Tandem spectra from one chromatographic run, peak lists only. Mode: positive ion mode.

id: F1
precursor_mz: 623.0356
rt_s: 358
| m/z (Th) | I(rel) |
| --- | --- |
| 88.038 | 16 |
| 110.070 | 26 |
| 117.091 | 21 |
| 166.096 | 13 |
| 167.942 | 12 |
| 225.164 | 16 |
| 229.006 | 12 |
| 248.914 | 12 |
| 248.974 | 11 |
| 267.938 | 13 |
| 268.989 | 21 |
| 290.926 | 14 |
| 292.995 | 16 |
| 336.944 | 13 |
| 349.011 | 14 |
| 352.942 | 12 |
| 364.134 | 15 |
| 435.147 | 13 |
| 475.208 | 12 |
| 476.030 | 12 |
| 477.985 | 45 |
| 478.054 | 11 |
| 483.326 | 13 |
| 500.183 | 16 |
| 540.006 | 100 |
| 558.017 | 12 |
| 579.316 | 14 |
| 623.031 | 86 |

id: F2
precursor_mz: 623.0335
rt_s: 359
| m/z (Th) | I(rel) |
| --- | --- |
| 84.080 | 16 |
| 125.994 | 25 |
| 136.073 | 19 |
| 176.978 | 17 |
| 187.145 | 14 |
| 201.124 | 15 |
| 255.135 | 26 |
| 290.936 | 16 |
| 292.832 | 16 |
| 317.098 | 23 |
| 341.142 | 17 |
| 373.182 | 16 |
| 376.926 | 16 |
| 420.259 | 24 |
| 430.836 | 15 |
| 434.967 | 16 |
| 437.191 | 42 |
| 455.990 | 30 |
| 475.995 | 26 |
| 477.991 | 28 |
| 492.888 | 15 |
| 540.008 | 73 |
| 540.230 | 17 |
| 557.944 | 16 |
| 558.024 | 55 |
| 572.376 | 16 |
| 614.667 | 14 |
| 623.030 | 100 |

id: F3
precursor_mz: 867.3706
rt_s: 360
| m/z (Th) | I(rel) |
| --- | --- |
| 120.084 | 4 |
| 186.161 | 2 |
| 211.151 | 2 |
| 224.152 | 3 |
| 263.235 | 3 |
| 315.073 | 2 |
| 373.964 | 3 |
| 377.205 | 2 |
| 389.211 | 2 |
| 451.345 | 2 |
| 452.204 | 2 |
| 453.165 | 100 |
| 454.171 | 21 |
| 455.170 | 11 |
| 456.174 | 3 |
| 479.750 | 3 |
| 580.743 | 3 |
| 603.531 | 9 |
| 604.528 | 8 |
| 604.609 | 2 |
| 605.548 | 4 |
| 708.628 | 3 |
| 728.940 | 3 |
| 783.275 | 2 |
| 823.702 | 2 |
| 824.432 | 2 |
| 827.507 | 2 |
| 835.508 | 2 |

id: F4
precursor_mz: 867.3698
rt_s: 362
| m/z (Th) | I(rel) |
| --- | --- |
| 119.093 | 3 |
| 124.037 | 4 |
| 191.126 | 3 |
| 239.119 | 4 |
| 243.066 | 3 |
| 301.135 | 3 |
| 309.329 | 3 |
| 345.156 | 3 |
| 421.264 | 3 |
| 437.197 | 7 |
| 453.168 | 100 |
| 454.169 | 44 |
| 455.181 | 8 |
| 476.453 | 3 |
| 477.728 | 3 |
| 494.269 | 3 |
| 575.825 | 5 |
| 576.874 | 3 |
| 595.049 | 4 |
| 603.529 | 11 |
| 604.536 | 9 |
| 605.537 | 3 |
| 620.538 | 3 |
| 665.572 | 3 |
| 789.496 | 3 |
| 792.422 | 3 |
| 848.193 | 3 |
| 859.496 | 3 |

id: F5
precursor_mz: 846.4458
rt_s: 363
| m/z (Th) | I(rel) |
| --- | --- |
| 119.085 | 27 |
| 129.079 | 5 |
| 135.080 | 8 |
| 147.062 | 4 |
| 184.070 | 4 |
| 186.092 | 4 |
| 215.136 | 5 |
| 281.137 | 8 |
| 283.156 | 3 |
| 295.104 | 3 |
| 297.188 | 4 |
| 389.186 | 4 |
| 400.214 | 4 |
| 415.214 | 44 |
| 416.211 | 6 |
| 427.199 | 3 |
| 432.224 | 4 |
| 437.132 | 4 |
| 437.192 | 100 |
| 453.158 | 3 |
| 476.256 | 4 |
| 661.590 | 4 |
| 693.678 | 4 |
| 727.570 | 4 |
| 731.703 | 5 |
| 760.778 | 4 |
| 768.537 | 3 |
| 808.018 | 5 |

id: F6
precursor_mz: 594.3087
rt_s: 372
| m/z (Th) | I(rel) |
| --- | --- |
| 106.050 | 5 |
| 124.087 | 7 |
| 142.938 | 20 |
| 144.932 | 7 |
| 148.159 | 5 |
| 180.082 | 8 |
| 238.194 | 6 |
| 248.155 | 5 |
| 266.145 | 8 |
| 274.887 | 5 |
| 281.954 | 5 |
| 292.893 | 6 |
| 311.124 | 100 |
| 311.192 | 5 |
| 312.126 | 23 |
| 313.143 | 9 |
| 330.390 | 6 |
| 337.270 | 5 |
| 347.968 | 4 |
| 354.300 | 5 |
| 360.850 | 6 |
| 411.850 | 4 |
| 443.062 | 6 |
| 505.160 | 6 |
| 507.905 | 7 |
| 517.258 | 5 |
| 529.155 | 4 |
| 592.477 | 4 |

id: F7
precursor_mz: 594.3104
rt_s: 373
| m/z (Th) | I(rel) |
| --- | --- |
| 114.097 | 8 |
| 130.047 | 9 |
| 160.952 | 7 |
| 191.066 | 9 |
| 203.080 | 7 |
| 240.169 | 6 |
| 276.940 | 6 |
| 301.907 | 6 |
| 311.129 | 100 |
| 316.898 | 6 |
| 322.149 | 6 |
| 323.977 | 6 |
| 324.825 | 6 |
| 329.132 | 11 |
| 337.235 | 6 |
| 345.212 | 7 |
| 348.924 | 9 |
| 352.144 | 11 |
| 369.822 | 7 |
| 406.397 | 12 |
| 445.269 | 6 |
| 460.110 | 8 |
| 462.844 | 5 |
| 504.179 | 8 |
| 515.260 | 7 |
| 534.255 | 6 |
| 534.628 | 8 |
| 592.187 | 10 |

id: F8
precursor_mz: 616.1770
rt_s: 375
| m/z (Th) | I(rel) |
| --- | --- |
| 140.080 | 6 |
| 190.095 | 6 |
| 216.011 | 10 |
| 236.100 | 5 |
| 286.035 | 7 |
| 326.919 | 12 |
| 373.133 | 6 |
| 387.237 | 6 |
| 398.354 | 8 |
| 419.170 | 8 |
| 437.201 | 7 |
| 456.244 | 8 |
| 460.168 | 8 |
| 468.438 | 5 |
| 487.135 | 6 |
| 494.152 | 7 |
| 516.163 | 5 |
| 534.798 | 10 |
| 544.169 | 8 |
| 557.094 | 7 |
| 557.165 | 30 |
| 558.175 | 17 |
| 614.289 | 6 |
| 616.176 | 100 |

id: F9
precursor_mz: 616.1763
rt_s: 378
| m/z (Th) | I(rel) |
| --- | --- |
| 123.040 | 5 |
| 155.014 | 2 |
| 185.167 | 4 |
| 186.126 | 4 |
| 267.272 | 2 |
| 300.105 | 3 |
| 303.097 | 2 |
| 325.154 | 2 |
| 342.309 | 2 |
| 356.372 | 3 |
| 386.906 | 3 |
| 401.004 | 2 |
| 413.243 | 2 |
| 414.121 | 2 |
| 453.187 | 4 |
| 482.940 | 2 |
| 485.785 | 3 |
| 499.891 | 3 |
| 501.805 | 3 |
| 516.958 | 3 |
| 538.352 | 3 |
| 557.159 | 16 |
| 558.171 | 10 |
| 579.612 | 2 |
| 595.013 | 5 |
| 613.303 | 2 |
| 614.167 | 4 |
| 616.173 | 100 |

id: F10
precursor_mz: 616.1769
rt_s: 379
| m/z (Th) | I(rel) |
| --- | --- |
| 109.097 | 4 |
| 120.079 | 4 |
| 164.928 | 5 |
| 171.119 | 3 |
| 225.127 | 4 |
| 232.141 | 3 |
| 350.216 | 3 |
| 378.214 | 3 |
| 391.988 | 5 |
| 411.109 | 5 |
| 421.182 | 3 |
| 425.940 | 4 |
| 431.205 | 3 |
| 463.827 | 3 |
| 485.147 | 3 |
| 495.185 | 4 |
| 496.148 | 4 |
| 498.145 | 3 |
| 523.050 | 3 |
| 528.205 | 3 |
| 537.796 | 3 |
| 557.158 | 34 |
| 558.168 | 17 |
| 559.174 | 4 |
| 570.609 | 4 |
| 599.329 | 5 |
| 614.180 | 7 |
| 616.179 | 100 |

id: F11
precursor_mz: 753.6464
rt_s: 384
| m/z (Th) | I(rel) |
| --- | --- |
| 101.080 | 10 |
| 104.055 | 20 |
| 119.087 | 9 |
| 120.069 | 15 |
| 136.074 | 53 |
| 187.142 | 23 |
| 203.173 | 17 |
| 222.083 | 9 |
| 267.118 | 9 |
| 283.130 | 34 |
| 295.111 | 12 |
| 343.194 | 16 |
| 361.273 | 100 |
| 363.288 | 14 |
| 364.254 | 16 |
| 392.290 | 16 |
| 511.783 | 11 |
| 593.848 | 9 |
| 597.113 | 9 |
| 611.547 | 23 |
| 612.538 | 11 |
| 613.551 | 30 |
| 618.059 | 9 |
| 638.256 | 11 |
| 661.424 | 9 |
| 670.884 | 9 |
| 719.728 | 10 |
| 735.021 | 10 |

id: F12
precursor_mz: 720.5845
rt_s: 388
| m/z (Th) | I(rel) |
| --- | --- |
| 124.999 | 5 |
| 127.086 | 6 |
| 166.099 | 6 |
| 170.135 | 5 |
| 184.072 | 100 |
| 197.018 | 5 |
| 281.197 | 7 |
| 308.302 | 6 |
| 339.128 | 9 |
| 340.287 | 6 |
| 349.233 | 6 |
| 371.164 | 5 |
| 375.129 | 5 |
| 390.953 | 5 |
| 450.290 | 5 |
| 456.696 | 5 |
| 494.765 | 5 |
| 522.032 | 5 |
| 577.521 | 16 |
| 579.412 | 5 |
| 603.061 | 5 |
| 605.193 | 6 |
| 610.152 | 11 |
| 632.385 | 6 |
| 660.870 | 6 |
| 699.385 | 5 |
| 712.371 | 5 |
| 720.582 | 8 |

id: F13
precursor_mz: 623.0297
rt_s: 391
| m/z (Th) | I(rel) |
| --- | --- |
| 121.026 | 17 |
| 137.026 | 20 |
| 145.057 | 16 |
| 149.136 | 16 |
| 201.071 | 16 |
| 203.007 | 16 |
| 246.934 | 20 |
| 256.073 | 18 |
| 291.937 | 17 |
| 294.323 | 22 |
| 337.102 | 14 |
| 369.050 | 19 |
| 393.972 | 27 |
| 394.303 | 17 |
| 413.999 | 16 |
| 429.853 | 14 |
| 447.911 | 21 |
| 455.980 | 18 |
| 475.999 | 33 |
| 478.004 | 22 |
| 478.047 | 16 |
| 480.923 | 21 |
| 522.690 | 19 |
| 540.008 | 80 |
| 558.015 | 36 |
| 560.234 | 16 |
| 609.333 | 15 |
| 623.036 | 100 |

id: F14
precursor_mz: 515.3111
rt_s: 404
| m/z (Th) | I(rel) |
| --- | --- |
| 86.097 | 9 |
| 104.109 | 39 |
| 146.979 | 10 |
| 147.036 | 6 |
| 211.096 | 6 |
| 251.088 | 9 |
| 267.929 | 8 |
| 303.112 | 7 |
| 313.280 | 18 |
| 332.107 | 6 |
| 339.291 | 12 |
| 386.707 | 7 |
| 397.240 | 6 |
| 411.905 | 6 |
| 421.360 | 6 |
| 421.932 | 7 |
| 438.987 | 6 |
| 444.047 | 6 |
| 459.117 | 6 |
| 459.245 | 100 |
| 459.314 | 6 |
| 460.248 | 22 |
| 478.330 | 9 |
| 485.767 | 6 |
| 488.259 | 6 |
| 494.775 | 8 |
| 499.273 | 7 |
| 515.305 | 33 |

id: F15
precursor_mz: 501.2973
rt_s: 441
| m/z (Th) | I(rel) |
| --- | --- |
| 166.100 | 2 |
| 195.005 | 3 |
| 341.304 | 14 |
| 381.303 | 2 |
| 443.257 | 10 |
| 461.262 | 100 |
| 462.268 | 10 |
| 477.233 | 3 |
| 478.827 | 2 |
| 495.228 | 5 |

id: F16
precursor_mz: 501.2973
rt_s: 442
| m/z (Th) | I(rel) |
| --- | --- |
| 117.068 | 7 |
| 120.966 | 13 |
| 129.055 | 7 |
| 149.096 | 6 |
| 191.177 | 7 |
| 210.071 | 9 |
| 213.135 | 6 |
| 239.234 | 6 |
| 247.045 | 7 |
| 252.264 | 6 |
| 256.999 | 7 |
| 265.267 | 9 |
| 302.147 | 6 |
| 321.260 | 7 |
| 341.304 | 29 |
| 361.280 | 7 |
| 362.279 | 7 |
| 420.070 | 9 |
| 443.256 | 19 |
| 461.258 | 100 |
| 465.251 | 7 |
| 467.303 | 9 |
| 468.886 | 8 |
| 479.332 | 5 |
| 499.278 | 6 |

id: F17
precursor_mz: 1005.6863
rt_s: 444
| m/z (Th) | I(rel) |
| --- | --- |
| 104.112 | 11 |
| 181.076 | 4 |
| 272.019 | 3 |
| 342.309 | 5 |
| 482.326 | 3 |
| 483.359 | 4 |
| 487.311 | 4 |
| 504.340 | 4 |
| 505.306 | 4 |
| 506.363 | 5 |
| 515.208 | 5 |
| 524.367 | 100 |
| 525.373 | 21 |
| 526.374 | 4 |
| 532.244 | 5 |
| 546.346 | 17 |
| 595.173 | 4 |
| 774.416 | 5 |
| 781.192 | 3 |
| 803.510 | 3 |
| 811.578 | 3 |
| 818.527 | 5 |
| 837.611 | 3 |
| 854.527 | 3 |
| 920.266 | 4 |
| 940.584 | 4 |
| 963.633 | 3 |
| 970.399 | 5 |

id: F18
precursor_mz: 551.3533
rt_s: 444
| m/z (Th) | I(rel) |
| --- | --- |
| 125.023 | 5 |
| 171.068 | 5 |
| 184.073 | 91 |
| 185.070 | 7 |
| 200.015 | 6 |
| 208.977 | 4 |
| 255.078 | 5 |
| 293.137 | 6 |
| 295.139 | 5 |
| 305.211 | 4 |
| 307.156 | 5 |
| 341.306 | 4 |
| 351.186 | 5 |
| 373.179 | 5 |
| 374.931 | 5 |
| 409.931 | 4 |
| 412.990 | 4 |
| 425.206 | 5 |
| 435.156 | 7 |
| 489.280 | 7 |
| 490.294 | 5 |
| 506.356 | 4 |
| 513.281 | 5 |
| 519.220 | 5 |
| 520.285 | 4 |
| 521.214 | 5 |
| 525.286 | 5 |
| 551.352 | 100 |

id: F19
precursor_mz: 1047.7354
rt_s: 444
| m/z (Th) | I(rel) |
| --- | --- |
| 104.108 | 6 |
| 138.065 | 10 |
| 184.069 | 5 |
| 214.115 | 7 |
| 286.921 | 8 |
| 339.180 | 7 |
| 488.354 | 7 |
| 506.359 | 5 |
| 507.362 | 6 |
| 509.162 | 6 |
| 524.370 | 100 |
| 525.368 | 20 |
| 526.351 | 7 |
| 546.349 | 28 |
| 547.356 | 7 |
| 550.385 | 7 |
| 560.308 | 7 |
| 572.356 | 9 |
| 652.435 | 6 |
| 653.605 | 8 |
| 704.281 | 7 |
| 724.211 | 6 |
| 781.898 | 7 |
| 801.415 | 9 |
| 843.996 | 7 |
| 956.777 | 6 |
| 983.582 | 5 |
| 1047.742 | 55 |

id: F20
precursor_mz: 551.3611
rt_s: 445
| m/z (Th) | I(rel) |
| --- | --- |
| 86.097 | 8 |
| 89.061 | 9 |
| 115.959 | 7 |
| 169.084 | 5 |
| 184.072 | 100 |
| 185.077 | 6 |
| 208.074 | 5 |
| 209.991 | 9 |
| 211.091 | 8 |
| 220.934 | 6 |
| 224.099 | 5 |
| 264.263 | 6 |
| 265.106 | 7 |
| 267.130 | 6 |
| 309.172 | 5 |
| 360.271 | 6 |
| 382.654 | 5 |
| 389.263 | 8 |
| 433.385 | 7 |
| 443.153 | 5 |
| 449.691 | 4 |
| 454.958 | 5 |
| 462.318 | 7 |
| 489.280 | 7 |
| 490.030 | 6 |
| 504.257 | 4 |
| 548.324 | 6 |
| 551.355 | 59 |

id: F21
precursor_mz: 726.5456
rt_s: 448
| m/z (Th) | I(rel) |
| --- | --- |
| 97.101 | 10 |
| 111.119 | 7 |
| 133.100 | 9 |
| 184.070 | 16 |
| 198.064 | 8 |
| 203.176 | 11 |
| 239.232 | 8 |
| 261.220 | 9 |
| 263.237 | 8 |
| 265.252 | 8 |
| 292.300 | 8 |
| 294.312 | 16 |
| 305.281 | 8 |
| 307.298 | 13 |
| 337.275 | 59 |
| 338.276 | 15 |
| 339.290 | 100 |
| 340.293 | 8 |
| 363.262 | 7 |
| 364.261 | 8 |
| 390.274 | 10 |
| 392.292 | 32 |
| 539.396 | 7 |
| 585.521 | 13 |
| 586.528 | 7 |
| 587.540 | 13 |
| 588.531 | 11 |
| 666.477 | 12 |

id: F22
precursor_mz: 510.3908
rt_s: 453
| m/z (Th) | I(rel) |
| --- | --- |
| 86.099 | 13 |
| 104.108 | 53 |
| 105.129 | 4 |
| 107.086 | 5 |
| 124.941 | 7 |
| 125.000 | 13 |
| 140.066 | 5 |
| 175.097 | 5 |
| 184.072 | 100 |
| 185.073 | 12 |
| 185.991 | 4 |
| 194.113 | 4 |
| 201.995 | 4 |
| 218.988 | 5 |
| 230.998 | 5 |
| 285.082 | 5 |
| 311.154 | 4 |
| 319.015 | 5 |
| 327.045 | 4 |
| 331.222 | 4 |
| 338.927 | 3 |
| 367.328 | 4 |
| 405.666 | 4 |
| 449.238 | 35 |
| 450.253 | 8 |
| 494.511 | 4 |
| 507.328 | 5 |
| 510.387 | 61 |

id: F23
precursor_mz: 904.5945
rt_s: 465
| m/z (Th) | I(rel) |
| --- | --- |
| 147.117 | 9 |
| 170.122 | 6 |
| 265.108 | 6 |
| 267.272 | 8 |
| 283.020 | 5 |
| 339.039 | 9 |
| 339.294 | 7 |
| 341.307 | 36 |
| 354.311 | 8 |
| 355.279 | 7 |
| 423.250 | 6 |
| 493.138 | 6 |
| 503.119 | 6 |
| 545.250 | 6 |
| 551.773 | 7 |
| 564.297 | 6 |
| 596.299 | 7 |
| 625.519 | 9 |
| 627.536 | 100 |
| 628.532 | 31 |
| 629.543 | 32 |
| 630.551 | 12 |
| 651.557 | 6 |
| 679.464 | 6 |
| 725.501 | 6 |
| 739.442 | 7 |
| 873.909 | 6 |
| 900.486 | 7 |

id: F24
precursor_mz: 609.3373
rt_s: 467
| m/z (Th) | I(rel) |
| --- | --- |
| 124.043 | 4 |
| 128.066 | 4 |
| 149.020 | 5 |
| 184.076 | 5 |
| 207.085 | 6 |
| 227.891 | 5 |
| 264.264 | 7 |
| 268.256 | 6 |
| 306.948 | 4 |
| 307.188 | 5 |
| 334.161 | 4 |
| 340.139 | 4 |
| 340.255 | 6 |
| 341.297 | 5 |
| 354.298 | 6 |
| 355.223 | 5 |
| 359.185 | 4 |
| 362.225 | 6 |
| 379.022 | 5 |
| 380.170 | 5 |
| 388.103 | 9 |
| 393.294 | 4 |
| 401.248 | 5 |
| 442.754 | 5 |
| 477.226 | 5 |
| 496.843 | 5 |
| 546.198 | 4 |
| 609.338 | 100 |

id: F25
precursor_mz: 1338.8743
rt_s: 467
| m/z (Th) | I(rel) |
| --- | --- |
| 138.053 | 9 |
| 168.070 | 6 |
| 275.085 | 6 |
| 278.216 | 6 |
| 366.140 | 100 |
| 367.083 | 8 |
| 367.138 | 11 |
| 368.141 | 4 |
| 372.168 | 5 |
| 392.208 | 4 |
| 454.293 | 4 |
| 512.200 | 4 |
| 528.229 | 5 |
| 627.307 | 5 |
| 690.235 | 11 |
| 725.592 | 4 |
| 754.552 | 6 |
| 755.542 | 5 |
| 795.617 | 5 |
| 810.582 | 10 |
| 810.650 | 5 |
| 812.626 | 9 |
| 813.711 | 6 |
| 1093.572 | 5 |
| 1111.098 | 5 |
| 1267.835 | 5 |
| 1305.384 | 5 |
| 1321.310 | 5 |

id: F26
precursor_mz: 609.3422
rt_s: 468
| m/z (Th) | I(rel) |
| --- | --- |
| 88.041 | 8 |
| 99.060 | 9 |
| 119.079 | 7 |
| 195.035 | 8 |
| 204.079 | 6 |
| 207.102 | 6 |
| 224.935 | 5 |
| 242.033 | 8 |
| 252.044 | 7 |
| 264.267 | 9 |
| 281.941 | 7 |
| 311.104 | 8 |
| 311.160 | 6 |
| 318.987 | 8 |
| 340.296 | 6 |
| 341.189 | 8 |
| 365.286 | 6 |
| 376.019 | 9 |
| 393.234 | 6 |
| 424.340 | 6 |
| 425.333 | 9 |
| 459.224 | 12 |
| 466.235 | 7 |
| 476.249 | 6 |
| 527.410 | 7 |
| 603.194 | 8 |
| 609.339 | 100 |

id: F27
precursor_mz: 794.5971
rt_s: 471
| m/z (Th) | I(rel) |
| --- | --- |
| 86.099 | 4 |
| 146.985 | 10 |
| 153.136 | 3 |
| 177.162 | 4 |
| 184.073 | 100 |
| 185.068 | 6 |
| 186.077 | 6 |
| 195.001 | 4 |
| 215.144 | 4 |
| 267.266 | 5 |
| 339.278 | 5 |
| 339.302 | 6 |
| 341.305 | 9 |
| 345.128 | 4 |
| 441.237 | 4 |
| 576.527 | 4 |
| 590.551 | 4 |
| 592.589 | 4 |
| 603.526 | 6 |
| 611.533 | 10 |
| 653.556 | 4 |
| 655.554 | 6 |
| 656.567 | 5 |
| 698.273 | 6 |
| 735.534 | 7 |
| 736.529 | 7 |
| 737.563 | 5 |
| 794.601 | 14 |

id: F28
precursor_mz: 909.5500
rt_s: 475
| m/z (Th) | I(rel) |
| --- | --- |
| 162.958 | 7 |
| 175.147 | 8 |
| 277.091 | 7 |
| 283.018 | 100 |
| 286.996 | 12 |
| 343.309 | 10 |
| 361.206 | 7 |
| 369.197 | 8 |
| 443.254 | 7 |
| 539.279 | 6 |
| 572.543 | 8 |
| 627.536 | 14 |
| 628.541 | 23 |
| 628.904 | 8 |
| 629.541 | 35 |
| 629.802 | 6 |
| 630.556 | 23 |
| 631.538 | 11 |
| 632.551 | 7 |
| 649.516 | 12 |
| 653.564 | 9 |
| 726.555 | 8 |
| 771.571 | 10 |
| 810.604 | 7 |
| 889.071 | 6 |
| 896.540 | 8 |
| 907.524 | 17 |
| 909.543 | 68 |

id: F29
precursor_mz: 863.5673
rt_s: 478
| m/z (Th) | I(rel) |
| --- | --- |
| 95.087 | 9 |
| 122.110 | 5 |
| 163.114 | 4 |
| 175.076 | 5 |
| 184.072 | 7 |
| 204.082 | 5 |
| 248.248 | 4 |
| 264.272 | 8 |
| 265.260 | 6 |
| 282.278 | 4 |
| 325.004 | 3 |
| 327.183 | 3 |
| 341.304 | 6 |
| 385.293 | 3 |
| 392.324 | 3 |
| 468.227 | 4 |
| 520.496 | 4 |
| 521.473 | 5 |
| 582.375 | 3 |
| 601.506 | 5 |
| 602.525 | 4 |
| 603.532 | 100 |
| 604.534 | 33 |
| 605.534 | 13 |
| 606.537 | 3 |
| 642.518 | 4 |
| 836.006 | 4 |
| 844.621 | 5 |

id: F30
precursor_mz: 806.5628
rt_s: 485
| m/z (Th) | I(rel) |
| --- | --- |
| 133.088 | 7 |
| 138.065 | 6 |
| 146.981 | 14 |
| 184.073 | 100 |
| 185.076 | 6 |
| 256.076 | 7 |
| 259.129 | 7 |
| 261.219 | 6 |
| 279.236 | 9 |
| 300.975 | 6 |
| 337.299 | 8 |
| 339.294 | 6 |
| 387.290 | 7 |
| 389.306 | 13 |
| 421.275 | 6 |
| 424.300 | 6 |
| 440.293 | 6 |
| 526.321 | 6 |
| 601.531 | 11 |
| 605.548 | 9 |
| 619.513 | 7 |
| 620.532 | 24 |
| 623.507 | 7 |
| 624.515 | 7 |
| 625.516 | 14 |
| 747.487 | 11 |
| 751.559 | 8 |
| 804.286 | 6 |

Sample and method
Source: Homo sapiens
Instrument: maXis
Extract: ethyl acetate and methanol
Method: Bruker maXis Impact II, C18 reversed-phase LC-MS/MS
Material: sputum
Clinical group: cystic fibrosis
Data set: Longitudinal CF Sputum Samples
Tags: Cystic Fibrosis
